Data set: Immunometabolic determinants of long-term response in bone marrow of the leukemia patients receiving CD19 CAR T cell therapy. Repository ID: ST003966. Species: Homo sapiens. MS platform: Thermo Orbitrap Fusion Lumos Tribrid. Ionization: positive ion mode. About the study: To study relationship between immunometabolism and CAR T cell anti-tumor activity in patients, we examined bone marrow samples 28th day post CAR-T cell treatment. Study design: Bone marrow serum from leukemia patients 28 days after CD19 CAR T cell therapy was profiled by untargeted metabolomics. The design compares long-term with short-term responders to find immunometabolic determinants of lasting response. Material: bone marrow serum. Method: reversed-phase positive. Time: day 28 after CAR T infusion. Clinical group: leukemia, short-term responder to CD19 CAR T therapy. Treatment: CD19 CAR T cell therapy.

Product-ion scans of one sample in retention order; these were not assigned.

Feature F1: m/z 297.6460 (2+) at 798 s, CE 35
mz,intensity
65.9393,29
67.0540,32
69.0696,36
81.0697,33
84.9594,54
85.1007,33
86.0962,46
95.0851,40
114.2326,28
115.9636,35
130.8394,31
137.5016,26
140.3112,30
144.1134,28
158.9273,60
178.2894,53
188.4388,27
188.8662,27
191.0256,29
214.9164,34
232.9273,82
233.8999,100
233.9135,90
250.9373,31
251.9239,83
256.0241,61
256.2629,58
354.6681,35
455.0735,26

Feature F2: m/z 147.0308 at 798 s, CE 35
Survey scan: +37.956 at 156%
mz,intensity
42.0337,25
43.9521,2
60.9862,32
64.9270,100
78.9967,36
80.9924,8
91.0539,3
97.0072,20
99.0029,10
100.9986,2
102.0126,2
105.9535,12
106.0040,3
122.0188,2
123.9640,20
124.0145,70
147.0307,5

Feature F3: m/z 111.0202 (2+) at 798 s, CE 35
mz,intensity
42.0337,37
58.9324,5
75.9352,15
79.4976,3
85.9433,2
88.5030,100
91.0055,3
93.9457,4
97.0093,3
97.5082,36
100.0109,72
115.9638,4
116.9617,81
133.9745,2
134.9723,42
157.9883,18

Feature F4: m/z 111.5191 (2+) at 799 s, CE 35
mz,intensity
42.0337,32
58.9324,4
75.9351,16
79.4975,3
85.9432,3
88.5029,100
89.0046,3
93.9456,4
97.5082,25
100.0109,39
102.9460,2
111.5188,6
115.9637,2
116.9616,75
134.9721,18
157.9881,5

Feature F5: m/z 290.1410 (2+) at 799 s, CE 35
mz,intensity
64.0886,8
72.1328,8
81.0695,11
86.0962,16
97.1011,10
101.0595,19
104.1065,11
106.4609,8
108.1421,8
109.0645,30
111.0442,17
121.1010,24
123.0801,20
127.0749,33
139.1113,20
159.9588,8
161.1205,8
167.1064,20
169.0855,100
169.8212,8
178.2883,78
181.0515,8
184.0730,16
190.7186,8
202.0831,8
217.9379,10
224.9279,10
225.9145,24
225.9261,18
227.1276,34
240.0990,38
248.9308,27
255.1218,16
273.1331,13
315.0277,9
532.8431,8

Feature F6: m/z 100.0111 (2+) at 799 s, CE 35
mz,intensity
41.0385,12
42.0337,16
43.0177,47
43.2730,7
43.9209,9
44.0130,21
44.0493,16
55.0177,16
55.0540,100
55.7806,8
56.0493,15
57.0445,12
57.0697,9
58.0285,30
58.0649,18
58.8503,8
63.4361,7
69.0334,12
72.0441,22
72.0805,52
80.7009,8
80.7139,7
82.0285,9
82.0648,11
83.0126,10
83.0851,9
91.1816,7
93.8184,8
136.8542,8
150.9370,8
178.2857,16

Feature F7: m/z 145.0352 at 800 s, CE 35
mz,intensity
42.0337,2
43.0177,2
60.9575,4
60.9862,23
62.9288,100
78.9967,32
80.9924,5
81.0140,5
90.0193,2
97.0073,23
99.0029,6
100.1117,2
102.0127,3
103.9552,11
104.0083,7
120.0233,2
121.9658,23
122.0189,46
145.0349,3

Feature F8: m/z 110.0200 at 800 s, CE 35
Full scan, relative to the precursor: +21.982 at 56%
mz,intensity
42.0337,100
43.0371,2
55.9342,10
71.9399,9
72.9369,83
74.9974,2
77.9984,2
84.0026,3
87.0038,63
90.9473,17
96.0090,25
98.0133,3
99.9476,5
110.0196,5

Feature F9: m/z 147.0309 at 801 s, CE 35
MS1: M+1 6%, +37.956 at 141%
mz,intensity
42.0337,28
43.9521,3
60.9862,31
64.9270,100
78.9967,34
80.9924,8
91.0539,2
97.0073,22
99.0029,9
100.9987,3
102.0127,3
105.9534,11
122.0190,4
123.9640,22
124.0145,71
133.9595,2
147.0304,6

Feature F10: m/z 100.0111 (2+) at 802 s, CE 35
mz,intensity
40.6861,8
40.7798,7
41.0385,12
41.8659,9
42.0338,11
43.0177,41
44.0129,29
44.0211,10
44.0493,30
50.0491,8
53.4243,8
55.0176,23
55.0540,100
56.0493,11
57.0571,10
58.0286,35
65.1431,9
68.9944,13
69.0334,8
69.2351,8
70.0650,11
70.2190,9
70.5951,7
72.0441,26
72.0805,56
77.0415,13
82.0650,9
83.0126,15
83.0854,16
90.4184,7
108.1335,7
112.4958,7
178.2888,16
184.3577,9
200.0405,8

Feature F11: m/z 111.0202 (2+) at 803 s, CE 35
mz,intensity
42.0337,34
58.9324,3
72.9369,3
75.9351,13
79.4975,2
85.9433,2
87.0038,2
88.5029,100
93.9456,3
97.0092,3
97.5082,27
100.0109,40
113.9633,8
115.9637,4
116.9616,67
134.9721,18
157.9881,5

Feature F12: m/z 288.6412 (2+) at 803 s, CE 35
mz,intensity
67.0540,19
69.0696,17
81.0696,18
83.0852,16
86.0961,60
93.0696,12
95.0853,25
104.1066,47
113.0592,16
124.9994,36
149.5946,12
149.6031,33
149.6135,45
149.6236,31
149.6332,17
149.6419,11
156.5177,18
157.5370,18
165.5236,12
181.0256,16
184.0729,89
196.9294,17
214.9401,12
219.8971,11
223.9196,15
224.9269,40
237.9082,21
240.0991,100
247.8923,12
252.9556,14
256.0026,79
267.6472,20
288.6405,63
312.0293,19
335.1648,11
337.1812,19
